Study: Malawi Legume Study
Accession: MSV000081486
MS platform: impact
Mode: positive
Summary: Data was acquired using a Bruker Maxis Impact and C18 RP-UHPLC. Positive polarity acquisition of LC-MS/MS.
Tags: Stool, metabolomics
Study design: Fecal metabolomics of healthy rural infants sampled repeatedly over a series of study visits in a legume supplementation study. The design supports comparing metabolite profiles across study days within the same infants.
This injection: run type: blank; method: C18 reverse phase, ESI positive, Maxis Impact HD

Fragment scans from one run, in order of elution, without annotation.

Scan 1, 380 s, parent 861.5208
86.098 (5), 126.055 (28), 138.054 (12), 144.066 (11), 168.062 (11), 186.077 (25), 204.085 (100), 205.087 (17), 264.268 (6), 282.274 (11), 350.148 (9), 366.138 (51), 367.140 (9), 368.141 (7), 512.200 (10), 664.616 (14), 682.594 (6), 682.640 (32), 683.642 (10), 684.629 (5), 715.285 (13), 716.289 (5), 786.443 (12), 844.685 (8), 857.962 (5), 858.966 (6), 859.475 (25), 859.974 (23)

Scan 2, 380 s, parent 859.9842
126.056 (22), 127.060 (7), 138.052 (25), 168.064 (10), 186.075 (21), 187.085 (4), 204.084 (100), 264.263 (9), 282.281 (25), 350.135 (6), 357.211 (5), 365.736 (5), 366.140 (42), 367.139 (7), 512.198 (11), 569.212 (9), 610.958 (6), 628.597 (6), 646.608 (9), 664.620 (13), 665.638 (15), 682.632 (15), 683.643 (11), 684.638 (7), 785.926 (8), 811.756 (5), 844.701 (5), 859.974 (5)

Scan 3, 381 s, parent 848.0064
124.992 (6), 126.055 (10), 138.056 (16), 144.065 (19), 168.062 (7), 186.074 (34), 197.134 (6), 204.086 (100), 205.086 (6), 265.255 (7), 282.278 (15), 282.995 (8), 300.290 (9), 350.141 (10), 366.135 (23), 367.143 (7), 512.199 (14), 524.313 (6), 569.228 (11), 600.314 (7), 620.601 (7), 626.898 (6), 639.609 (9), 656.619 (22), 657.615 (26), 699.973 (8), 846.415 (6), 846.468 (21)

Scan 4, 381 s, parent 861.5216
126.052 (24), 138.053 (36), 144.061 (14), 168.064 (19), 186.074 (32), 200.029 (7), 204.085 (100), 205.085 (18), 207.004 (8), 252.268 (7), 264.264 (14), 282.276 (25), 300.287 (8), 366.140 (45), 383.880 (10), 513.196 (8), 528.187 (10), 569.215 (7), 646.619 (7), 647.597 (9), 664.616 (20), 682.635 (23), 683.645 (23), 684.636 (9), 715.284 (11), 859.466 (17), 859.849 (8), 859.978 (9)

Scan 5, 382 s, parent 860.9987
126.057 (15), 138.054 (20), 144.067 (21), 186.074 (20), 204.085 (100), 205.087 (13), 264.264 (7), 265.265 (6), 270.272 (4), 282.276 (22), 283.282 (4), 300.291 (5), 350.145 (8), 366.135 (38), 367.134 (9), 512.193 (18), 528.189 (8), 569.215 (10), 623.105 (4), 664.628 (11), 665.631 (7), 682.633 (37), 683.641 (24), 684.621 (5), 715.284 (5), 844.689 (5), 845.702 (5), 859.475 (18)

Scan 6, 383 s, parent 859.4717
126.054 (20), 138.055 (18), 144.066 (15), 168.067 (9), 186.077 (33), 204.085 (100), 205.085 (12), 264.267 (5), 282.278 (16), 300.291 (9), 301.294 (4), 350.152 (5), 366.139 (41), 367.138 (7), 417.087 (4), 512.195 (14), 528.191 (8), 647.612 (4), 664.625 (12), 665.625 (5), 682.634 (29), 683.578 (5), 683.647 (18), 716.281 (5), 786.943 (7), 844.625 (5), 845.685 (5), 859.469 (30)

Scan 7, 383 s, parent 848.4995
126.053 (26), 131.893 (10), 138.056 (36), 144.064 (25), 168.065 (8), 186.078 (49), 187.080 (15), 204.085 (100), 265.263 (9), 282.281 (19), 366.138 (46), 367.150 (16), 372.286 (10), 512.196 (13), 528.194 (16), 569.209 (19), 638.618 (22), 646.619 (12), 656.620 (17), 657.637 (22), 658.614 (11), 664.613 (16), 674.247 (10), 692.896 (11), 715.258 (9), 765.935 (12), 846.011 (11), 846.465 (23)

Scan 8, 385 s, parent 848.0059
126.054 (31), 138.054 (23), 144.067 (7), 168.063 (21), 186.075 (13), 187.077 (12), 204.085 (100), 205.087 (16), 206.089 (10), 264.267 (25), 265.256 (11), 300.293 (15), 304.901 (7), 322.099 (9), 365.099 (8), 366.134 (21), 367.136 (10), 406.945 (9), 512.185 (12), 528.187 (12), 631.280 (10), 638.613 (14), 656.620 (30), 657.623 (8), 674.253 (9), 819.642 (8), 846.093 (7), 846.471 (30)

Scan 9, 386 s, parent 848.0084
127.057 (10), 138.055 (13), 145.071 (5), 168.063 (12), 186.076 (16), 204.084 (100), 205.083 (13), 226.248 (5), 264.267 (8), 282.281 (7), 300.292 (6), 350.139 (10), 366.135 (25), 512.199 (24), 569.211 (6), 602.585 (5), 621.640 (5), 638.596 (12), 656.623 (33), 657.605 (11), 715.271 (6), 716.237 (6), 773.422 (7), 776.484 (6), 812.834 (5), 821.987 (6), 845.470 (7), 846.459 (12)

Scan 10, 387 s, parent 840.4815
126.053 (15), 127.041 (10), 129.052 (23), 138.054 (25), 139.059 (10), 145.050 (10), 163.059 (33), 168.064 (32), 186.073 (20), 204.086 (100), 219.024 (11), 236.126 (10), 264.273 (19), 282.270 (16), 325.126 (10), 366.133 (20), 372.309 (10), 374.242 (12), 528.191 (18), 577.533 (10), 602.585 (11), 606.417 (12), 620.595 (19), 638.616 (13), 664.620 (25), 682.629 (44), 683.634 (37), 838.464 (12)

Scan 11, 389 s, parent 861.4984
126.055 (25), 138.055 (10), 144.065 (10), 168.062 (5), 186.072 (26), 204.084 (100), 205.083 (12), 242.045 (5), 252.265 (6), 282.277 (10), 300.285 (6), 350.144 (5), 366.138 (27), 446.135 (7), 512.197 (12), 528.194 (6), 566.140 (5), 569.216 (5), 624.349 (5), 646.616 (8), 664.619 (14), 665.626 (5), 680.635 (5), 682.629 (29), 683.646 (11), 715.280 (10), 859.479 (16), 859.987 (8)

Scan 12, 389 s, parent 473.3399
174.984 (10), 175.130 (11), 195.144 (9), 250.867 (6), 252.031 (7), 293.194 (9), 301.210 (10), 302.957 (5), 304.981 (6), 309.008 (6), 309.125 (14), 321.975 (6), 349.139 (6), 377.144 (6), 397.125 (10), 402.927 (6), 412.502 (8), 452.718 (12), 453.196 (6), 456.721 (7), 473.346 (100)

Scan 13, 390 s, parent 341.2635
105.034 (5), 144.133 (10), 176.934 (6), 177.158 (6), 205.184 (7), 220.878 (9), 250.926 (8), 259.175 (5), 270.986 (6), 275.977 (8), 276.082 (7), 306.379 (7), 311.202 (8), 316.908 (6), 316.979 (11), 341.267 (100)

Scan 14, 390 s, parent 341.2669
125.002 (5), 154.936 (6), 186.923 (6), 196.928 (7), 248.987 (5), 258.842 (6), 263.160 (7), 263.229 (6), 265.130 (10), 277.197 (5), 296.257 (6), 317.905 (6), 341.265 (100)

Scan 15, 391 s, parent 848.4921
126.054 (17), 138.055 (15), 139.054 (7), 144.066 (9), 168.065 (5), 186.053 (7), 186.074 (31), 204.085 (100), 205.087 (15), 264.274 (14), 282.281 (8), 366.135 (41), 367.147 (7), 512.198 (8), 528.189 (7), 570.212 (7), 603.122 (5), 620.592 (7), 638.558 (6), 638.603 (11), 639.615 (6), 656.620 (24), 657.625 (9), 682.633 (6), 715.263 (7), 808.036 (5), 846.462 (25), 846.960 (13)

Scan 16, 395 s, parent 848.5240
116.069 (7), 126.056 (24), 138.052 (25), 139.055 (12), 147.069 (6), 150.130 (6), 163.065 (7), 168.060 (10), 186.076 (14), 204.084 (100), 205.082 (8), 264.264 (17), 268.992 (9), 282.279 (21), 300.293 (13), 350.144 (13), 366.144 (18), 367.041 (6), 367.135 (6), 404.682 (7), 428.825 (7), 512.197 (13), 638.603 (16), 656.621 (30), 658.627 (9), 684.656 (6), 715.285 (14), 846.463 (9)

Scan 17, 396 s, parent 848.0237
126.056 (10), 127.057 (11), 138.054 (30), 144.063 (27), 176.044 (7), 186.072 (38), 187.081 (12), 204.085 (100), 205.085 (15), 261.047 (8), 264.270 (7), 265.253 (9), 282.279 (13), 283.279 (8), 350.149 (22), 366.135 (28), 512.181 (16), 516.874 (7), 528.187 (14), 638.610 (15), 656.621 (54), 657.635 (25), 692.897 (10), 773.388 (8), 818.674 (12), 819.658 (12), 825.867 (7), 846.472 (31)

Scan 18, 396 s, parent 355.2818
77.007 (8), 97.104 (7), 99.064 (12), 117.070 (7), 125.093 (7), 136.919 (11), 141.113 (9), 193.140 (8), 212.080 (10), 214.859 (5), 218.075 (6), 239.205 (6), 247.933 (8), 282.927 (5), 284.231 (8), 286.266 (7), 291.096 (6), 296.142 (6), 308.021 (6), 311.231 (7), 313.200 (6), 315.145 (8), 331.308 (9), 333.306 (8), 338.349 (7), 339.281 (6), 349.309 (9), 355.279 (100)

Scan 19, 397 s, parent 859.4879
126.055 (17), 127.042 (5), 138.054 (14), 144.062 (10), 168.059 (7), 186.078 (22), 187.075 (4), 204.085 (100), 205.092 (7), 242.282 (4), 279.037 (4), 282.275 (9), 346.048 (4), 350.153 (4), 366.135 (36), 366.165 (8), 381.080 (4), 512.202 (16), 569.216 (5), 602.379 (6), 664.633 (10), 665.624 (7), 682.568 (6), 682.631 (26), 683.639 (10), 715.286 (4), 828.045 (5), 851.440 (5)

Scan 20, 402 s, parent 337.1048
85.102 (8), 145.072 (6), 157.010 (5), 161.109 (8), 162.057 (6), 202.879 (5), 214.099 (5), 217.003 (8), 224.032 (7), 228.971 (5), 244.012 (4), 295.189 (4), 329.937 (6), 331.206 (4), 337.101 (100)

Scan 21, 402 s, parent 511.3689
95.081 (4), 105.106 (3), 119.085 (6), 141.959 (4), 142.026 (100), 143.028 (7), 145.101 (5), 147.116 (7), 149.130 (4), 151.152 (6), 171.023 (5), 173.129 (4), 175.139 (3), 201.144 (4), 215.136 (6), 233.226 (6), 243.179 (4), 243.204 (5), 279.900 (4), 283.258 (5), 327.195 (5), 341.297 (8), 365.009 (4), 369.349 (64), 370.352 (18), 474.003 (5), 495.311 (4), 508.422 (4)

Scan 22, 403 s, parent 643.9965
82.947 (58), 86.102 (58), 125.000 (50), 158.973 (50), 167.055 (63), 205.067 (68), 230.944 (45), 261.052 (58), 282.289 (58), 288.921 (55), 308.899 (61), 317.058 (53), 331.219 (95), 337.032 (42), 357.968 (87), 368.896 (53), 394.161 (42), 396.045 (58), 510.180 (55), 521.530 (100), 555.293 (47), 558.182 (47), 567.111 (53), 582.347 (71), 602.034 (87), 623.727 (61), 625.364 (61)

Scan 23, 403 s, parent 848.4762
75.050 (10), 126.056 (16), 138.053 (42), 144.060 (12), 168.070 (12), 186.076 (20), 204.037 (8), 204.062 (12), 204.085 (100), 264.272 (12), 282.279 (33), 337.106 (8), 350.141 (13), 366.140 (27), 367.141 (7), 512.206 (7), 531.513 (7), 569.238 (7), 611.885 (7), 638.608 (26), 639.585 (8), 656.571 (9), 656.615 (35), 715.280 (7), 773.433 (8), 801.430 (7), 846.464 (21), 846.962 (11)

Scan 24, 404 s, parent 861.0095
126.054 (23), 138.052 (11), 144.063 (11), 168.065 (6), 186.076 (21), 204.085 (100), 205.088 (8), 252.263 (4), 282.276 (18), 283.012 (5), 300.288 (5), 350.143 (8), 366.138 (22), 377.114 (3), 512.206 (9), 528.178 (4), 543.365 (4), 569.226 (6), 646.612 (5), 664.628 (10), 665.613 (6), 682.635 (19), 683.587 (5), 683.644 (11), 684.639 (6), 844.670 (5), 857.966 (5), 859.471 (18)

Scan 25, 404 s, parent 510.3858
82.947 (3), 109.100 (4), 125.134 (4), 135.118 (4), 140.068 (3), 141.970 (3), 142.025 (100), 143.042 (4), 147.116 (10), 149.133 (3), 161.138 (4), 195.003 (5), 233.226 (4), 243.212 (3), 300.277 (3), 302.910 (3), 314.273 (8), 314.968 (3), 341.305 (3), 358.994 (3), 359.667 (3), 369.283 (5), 369.350 (58), 370.353 (20), 419.160 (4), 508.277 (4), 508.369 (6), 510.385 (6)

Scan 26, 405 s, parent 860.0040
84.046 (8), 126.055 (17), 138.054 (11), 144.064 (13), 168.064 (20), 186.077 (29), 187.084 (7), 204.052 (8), 204.086 (100), 205.091 (14), 282.276 (14), 283.290 (5), 303.036 (7), 366.140 (33), 367.139 (11), 422.093 (5), 441.821 (6), 512.180 (5), 512.211 (7), 513.209 (5), 646.622 (5), 664.617 (9), 665.621 (5), 674.252 (7), 682.637 (26), 683.643 (13), 715.326 (6), 786.444 (9)

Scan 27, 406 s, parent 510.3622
83.088 (5), 123.115 (9), 133.102 (4), 142.026 (100), 143.028 (4), 144.030 (7), 147.113 (16), 150.129 (4), 155.006 (6), 161.131 (25), 189.161 (5), 201.163 (5), 204.084 (4), 215.183 (10), 217.194 (4), 219.015 (4), 233.167 (7), 233.224 (4), 325.260 (4), 339.295 (8), 341.311 (6), 342.318 (4), 369.350 (42), 370.357 (18), 371.359 (4), 426.331 (4), 481.589 (6), 500.314 (4)

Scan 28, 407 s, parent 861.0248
126.057 (14), 127.057 (6), 138.054 (21), 144.065 (22), 168.062 (7), 186.074 (20), 187.080 (10), 204.084 (100), 205.087 (8), 264.270 (7), 282.219 (6), 282.276 (22), 336.089 (6), 366.090 (6), 366.135 (27), 384.396 (6), 424.386 (6), 512.205 (9), 528.189 (10), 569.212 (12), 622.030 (9), 664.631 (15), 682.636 (33), 683.647 (14), 684.592 (5), 684.660 (5), 787.958 (6), 859.468 (26)

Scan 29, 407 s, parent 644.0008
101.014 (7), 104.105 (15), 109.105 (5), 127.038 (6), 132.995 (6), 173.009 (9), 179.974 (6), 180.957 (12), 183.062 (6), 189.158 (5), 239.013 (6), 244.200 (9), 286.995 (5), 313.203 (7), 317.057 (5), 321.212 (8), 332.082 (6), 337.103 (5), 350.865 (5), 389.159 (5), 391.104 (5), 592.354 (6), 605.015 (5), 608.352 (5), 624.111 (5), 640.938 (5), 640.999 (13), 644.010 (100)

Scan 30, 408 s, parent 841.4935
85.032 (6), 126.054 (19), 138.053 (9), 145.043 (7), 163.056 (11), 168.063 (8), 185.121 (7), 186.073 (10), 204.045 (8), 204.084 (100), 205.085 (25), 264.276 (16), 265.272 (9), 282.272 (8), 300.287 (7), 301.199 (6), 350.146 (10), 352.889 (6), 366.135 (19), 528.189 (12), 551.111 (6), 582.108 (7), 605.409 (10), 664.623 (20), 682.643 (31), 683.640 (19), 684.659 (9), 834.461 (7)

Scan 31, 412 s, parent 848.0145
126.056 (16), 138.056 (9), 168.063 (8), 169.024 (6), 186.075 (21), 204.085 (100), 205.091 (13), 252.261 (9), 260.048 (8), 264.265 (13), 282.276 (11), 350.143 (18), 355.733 (7), 366.135 (33), 422.101 (6), 463.137 (6), 512.192 (8), 570.233 (11), 611.386 (12), 621.617 (8), 638.606 (13), 639.608 (9), 656.615 (21), 657.616 (12), 682.644 (8), 773.426 (8), 814.009 (7), 846.481 (14)

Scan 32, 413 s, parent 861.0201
75.046 (5), 126.053 (18), 138.055 (13), 144.064 (7), 168.063 (5), 186.075 (25), 204.084 (100), 205.091 (8), 264.269 (5), 279.047 (5), 282.278 (16), 366.137 (50), 367.136 (5), 512.204 (14), 513.201 (5), 628.601 (5), 664.623 (16), 665.629 (4), 682.632 (18), 683.643 (16), 684.633 (7), 685.646 (4), 715.290 (10), 716.275 (5), 717.294 (5), 786.945 (6), 844.692 (5), 859.471 (9)

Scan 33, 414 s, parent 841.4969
75.046 (23), 126.054 (9), 127.037 (8), 138.050 (20), 140.000 (8), 144.066 (10), 163.060 (12), 168.063 (10), 186.073 (25), 204.084 (100), 205.072 (11), 236.244 (9), 264.264 (18), 265.268 (12), 273.105 (9), 282.280 (9), 325.106 (8), 366.134 (33), 620.588 (13), 638.608 (12), 640.627 (9), 664.630 (33), 665.646 (9), 666.636 (9), 674.258 (10), 682.646 (22), 683.652 (14), 837.990 (8)

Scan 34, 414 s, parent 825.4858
120.858 (12), 126.062 (14), 144.067 (17), 163.056 (18), 168.063 (9), 186.074 (26), 191.070 (11), 204.085 (100), 205.085 (18), 206.090 (10), 264.266 (26), 266.949 (9), 300.292 (11), 366.140 (12), 400.058 (10), 415.050 (10), 566.552 (9), 601.163 (10), 638.618 (26), 656.543 (10), 656.627 (38), 657.622 (14), 674.247 (15), 684.454 (10), 771.564 (9), 798.970 (10), 818.674 (9), 823.430 (10)

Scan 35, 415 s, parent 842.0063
124.010 (7), 126.054 (22), 127.037 (7), 138.054 (28), 142.915 (8), 144.064 (9), 145.048 (25), 168.064 (29), 186.077 (11), 204.084 (100), 205.089 (7), 237.221 (9), 244.093 (9), 247.242 (7), 264.263 (16), 273.099 (7), 282.273 (11), 300.287 (13), 366.138 (17), 367.147 (7), 528.189 (7), 603.520 (10), 605.411 (8), 647.620 (14), 664.623 (18), 665.633 (10), 682.636 (21), 683.641 (11)

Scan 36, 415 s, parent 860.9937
126.055 (10), 138.056 (18), 144.064 (5), 168.066 (6), 186.073 (19), 204.084 (100), 205.086 (6), 265.269 (5), 282.271 (4), 300.290 (8), 350.139 (4), 366.139 (36), 367.139 (8), 512.206 (14), 528.197 (7), 569.218 (6), 570.217 (6), 624.393 (6), 664.630 (16), 665.626 (7), 682.634 (20), 683.640 (10), 691.197 (4), 715.272 (9), 845.675 (4), 857.472 (4), 859.473 (17), 860.998 (5)

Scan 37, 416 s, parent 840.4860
126.053 (39), 138.057 (22), 144.066 (13), 145.052 (13), 163.058 (18), 168.020 (12), 186.076 (28), 187.078 (9), 204.084 (100), 205.087 (15), 255.082 (12), 264.268 (19), 350.143 (10), 366.135 (38), 367.118 (9), 495.144 (9), 528.188 (10), 538.494 (9), 605.408 (11), 655.630 (9), 664.617 (16), 665.617 (13), 682.633 (46), 683.636 (21), 716.264 (8), 837.958 (12), 838.564 (10), 838.986 (8)

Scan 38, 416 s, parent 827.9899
138.060 (15), 163.061 (12), 168.062 (11), 184.070 (37), 186.074 (12), 187.076 (8), 204.086 (100), 234.086 (14), 236.238 (14), 264.232 (8), 264.269 (38), 282.246 (9), 282.279 (12), 366.138 (27), 367.149 (10), 425.207 (8), 458.175 (8), 528.199 (9), 538.525 (13), 553.303 (9), 563.559 (10), 592.564 (10), 592.905 (13), 638.592 (12), 646.619 (13), 656.623 (19), 765.364 (8), 825.930 (9)

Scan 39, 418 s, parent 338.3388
112.995 (60), 127.140 (43), 128.103 (66), 139.115 (36), 142.937 (34), 165.923 (34), 177.164 (34), 212.931 (47), 217.996 (57), 239.014 (38), 248.084 (41), 252.123 (45), 280.864 (36), 303.308 (36), 321.318 (100), 336.417 (36)

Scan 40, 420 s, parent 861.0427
126.056 (21), 138.055 (13), 144.064 (6), 164.003 (7), 168.026 (5), 168.061 (12), 169.066 (6), 186.075 (46), 187.081 (5), 204.083 (100), 205.090 (9), 248.050 (5), 264.267 (20), 265.255 (5), 282.276 (10), 300.283 (6), 312.886 (5), 350.141 (15), 366.138 (34), 512.181 (18), 513.195 (9), 664.632 (16), 665.633 (9), 682.634 (25), 683.640 (24), 694.911 (5), 715.287 (10), 717.294 (5)

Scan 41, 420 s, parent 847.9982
126.054 (21), 138.054 (15), 144.064 (14), 150.105 (6), 168.061 (5), 186.073 (18), 204.086 (100), 205.086 (20), 222.099 (5), 264.269 (15), 279.042 (8), 282.281 (9), 300.286 (15), 321.909 (9), 339.353 (6), 356.355 (8), 366.141 (14), 459.884 (6), 528.213 (5), 551.450 (6), 612.403 (6), 656.622 (23), 657.625 (11), 658.652 (7), 664.627 (7), 683.639 (7), 715.280 (13), 846.464 (13)

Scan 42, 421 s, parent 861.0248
125.001 (5), 126.055 (26), 138.055 (18), 144.066 (23), 168.065 (9), 186.037 (4), 186.072 (12), 204.085 (100), 264.270 (7), 270.273 (5), 282.279 (8), 283.286 (6), 350.130 (6), 366.136 (22), 424.369 (4), 512.196 (12), 520.495 (4), 528.191 (4), 604.568 (4), 628.592 (4), 664.625 (11), 665.615 (4), 666.632 (7), 682.639 (29), 683.635 (18), 705.902 (4), 715.246 (4), 859.469 (10)

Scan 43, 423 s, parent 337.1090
83.087 (62), 102.087 (72), 103.078 (72), 109.101 (54), 184.070 (100), 201.051 (56), 207.853 (46), 209.916 (92), 221.184 (59), 228.978 (51), 239.011 (54), 263.063 (54), 268.148 (41), 308.906 (74), 331.186 (51)

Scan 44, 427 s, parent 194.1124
107.053 (31), 135.043 (100), 136.052 (25), 147.108 (37), 152.930 (26), 152.969 (28), 159.006 (17)

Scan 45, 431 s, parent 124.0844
84.960 (4), 107.059 (5), 124.086 (100)

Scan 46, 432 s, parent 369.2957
81.071 (9), 86.058 (8), 90.977 (6), 95.089 (7), 109.103 (8), 121.102 (14), 135.115 (8), 161.126 (8), 250.108 (7), 287.272 (9), 300.991 (6), 323.096 (8), 329.127 (9), 332.123 (5), 336.107 (6), 339.307 (8), 343.214 (5), 369.295 (100)

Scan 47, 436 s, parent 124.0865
83.060 (6), 84.086 (13), 90.952 (5), 116.973 (5), 124.085 (100)

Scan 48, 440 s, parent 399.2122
87.024 (8), 101.077 (7), 111.115 (6), 133.968 (8), 199.078 (10), 245.077 (8), 259.118 (7), 261.922 (8), 272.926 (7), 274.930 (6), 283.923 (6), 296.300 (7), 299.142 (7), 311.303 (7), 337.099 (7), 338.995 (14), 352.344 (8), 353.176 (9), 354.329 (8), 367.000 (18), 368.007 (9), 369.015 (8), 372.159 (7), 375.761 (8), 376.011 (8), 378.002 (13), 382.883 (9), 399.208 (100)

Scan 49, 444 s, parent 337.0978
80.948 (67), 107.963 (57), 127.033 (38), 132.986 (67), 152.111 (100), 175.021 (55), 177.165 (40), 209.186 (45), 270.877 (69), 289.204 (50), 323.693 (48), 335.311 (38)

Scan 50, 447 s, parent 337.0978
80.951 (4), 82.029 (5), 83.056 (6), 95.018 (5), 125.074 (4), 139.146 (5), 143.107 (7), 180.920 (5), 184.072 (5), 201.086 (6), 202.884 (6), 204.893 (4), 205.078 (7), 226.022 (7), 231.128 (4), 236.234 (5), 294.192 (4), 313.205 (5), 331.212 (6), 332.226 (5), 335.159 (6), 335.207 (12), 337.102 (100)

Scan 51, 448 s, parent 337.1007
184.069 (5), 235.840 (3), 246.217 (4), 264.264 (5), 286.234 (5), 298.904 (3), 306.901 (3), 313.206 (3), 331.211 (12), 335.212 (4), 335.299 (6), 337.103 (100)
